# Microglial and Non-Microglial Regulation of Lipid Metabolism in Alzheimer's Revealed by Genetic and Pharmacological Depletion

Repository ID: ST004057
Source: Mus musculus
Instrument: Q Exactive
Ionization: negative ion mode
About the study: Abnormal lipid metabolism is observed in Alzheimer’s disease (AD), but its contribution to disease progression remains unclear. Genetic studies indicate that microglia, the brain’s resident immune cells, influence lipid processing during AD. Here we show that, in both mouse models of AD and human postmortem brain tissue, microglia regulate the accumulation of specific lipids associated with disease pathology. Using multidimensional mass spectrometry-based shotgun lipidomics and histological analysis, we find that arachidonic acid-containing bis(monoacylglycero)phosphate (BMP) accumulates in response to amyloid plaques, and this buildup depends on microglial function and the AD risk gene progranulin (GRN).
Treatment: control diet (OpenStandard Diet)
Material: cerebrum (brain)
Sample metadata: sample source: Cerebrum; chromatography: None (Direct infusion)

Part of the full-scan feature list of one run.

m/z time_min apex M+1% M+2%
906.632 2.41 9.9e4 - -
780.516 2.41 8.3e4 - -
735.978 2.41 7.6e4 - -
879.603 2.41 6.5e4 - -
695.476 2.41 6.5e4 - -
728.009 2.41 5.4e4 68 -
764.522 2.41 4.9e4 - -
678.402 2.41 4.2e4 - -
711.435 2.41 4.1e4 - -
581.513 2.41 4.0e4 - -
744.552 2.41 3.9e4 - -
802.557 2.41 3.7e4 - -
776.557 2.41 3.5e4 - -
863.607 2.42 4.2e4 - -
815.561 2.52 4.0e4 - -
686.474 2.53 6.8e5 - -
790.534 2.53 3.8e5 58 10
766.536 2.53 2.9e5 48 -
774.542 2.53 1.9e5 54 23
746.510 2.53 1.5e5 - -
890.635 2.53 1.4e5 61 -
763.509 2.53 9.8e4 - -
674.482 2.53 9.6e4 - -
726.542 2.53 9.6e4 54 -
736.985 2.53 9.4e4 - -
739.001 2.53 9.3e4 - -
703.299 2.53 8.7e4 - -
772.526 2.53 8.2e4 - -
812.541 2.53 7.6e4 - -
710.431 2.53 6.6e4 - -
643.381 2.53 6.4e4 - -
688.480 2.53 6.1e4 - -
751.544 2.53 6.1e4 - -
794.567 2.53 4.7e4 - -
728.557 2.53 4.6e4 - -
722.511 2.53 4.6e4 - -
744.552 2.53 4.6e4 49 -
911.558 2.53 4.0e4 - -
749.530 2.53 3.8e4 - -
754.573 2.53 3.7e4 - -
566.521 2.53 3.6e4 - -
722.451 2.53 3.5e4 - -
749.477 2.57 6.5e4 - -
812.540 2.57 5.6e4 - -
687.477 2.67 2.6e5 - -
973.781 2.67 1.8e5 60 35
748.473 2.67 1.7e5 - -
762.506 2.67 1.5e5 - -
608.283 2.67 1.0e5 - -
709.368 2.67 9.1e4 - -
580.269 2.67 8.5e4 - -
794.545 2.67 7.1e4 44 -
707.690 2.67 6.5e4 57 -
866.501 2.67 6.4e4 - -
703.402 2.67 5.7e4 43 -
941.802 2.67 5.6e4 46 -
834.581 2.67 5.4e4 - -
842.588 2.67 5.4e4 40 -
722.511 2.67 5.1e4 - -
674.396 2.67 5.1e4 - -
778.573 2.67 4.9e4 - -
763.752 2.67 4.8e4 - -
892.615 2.67 4.2e4 - -
569.540 2.67 4.2e4 - -
800.542 2.67 4.1e4 - -
553.481 2.67 4.0e4 - -
795.441 2.67 4.0e4 61 -
610.280 2.67 3.9e4 - -
821.543 2.67 3.7e4 - -
705.674 2.67 3.5e4 - -
852.572 2.67 3.5e4 - -
593.549 2.67 3.4e4 - -
694.677 2.67 3.4e4 - -
708.435 2.68 2.2e5 44 -
736.483 2.68 1.0e5 - -
773.530 2.68 7.6e4 - -
812.541 2.68 7.3e4 78 -
579.276 2.68 7.2e4 - -
905.619 2.68 5.2e4 - -
664.346 2.68 5.0e4 - -
739.379 2.68 4.8e4 - -
679.358 2.68 4.2e4 - -
716.521 2.68 4.0e4 - -
910.936 2.68 4.0e4 - -
986.930 2.68 3.9e4 - -
740.008 2.68 3.9e4 - -
728.556 2.68 3.8e4 52 -
828.458 2.68 3.7e4 - -
776.506 2.68 3.6e4 - -
695.462 2.68 3.5e4 - -
759.977 2.69 3.6e4 - -
780.516 2.80 6.4e4 - -
787.852 2.82 4.7e4 - -
976.927 2.82 3.7e4 - -
920.844 2.82 5.4e5 - -
773.491 2.82 6.7e4 - -
592.947 2.82 3.7e4 - -
812.542 2.85 6.3e4 - -
987.838 2.88 3.3e5 - -
954.839 2.88 3.8e4 - -
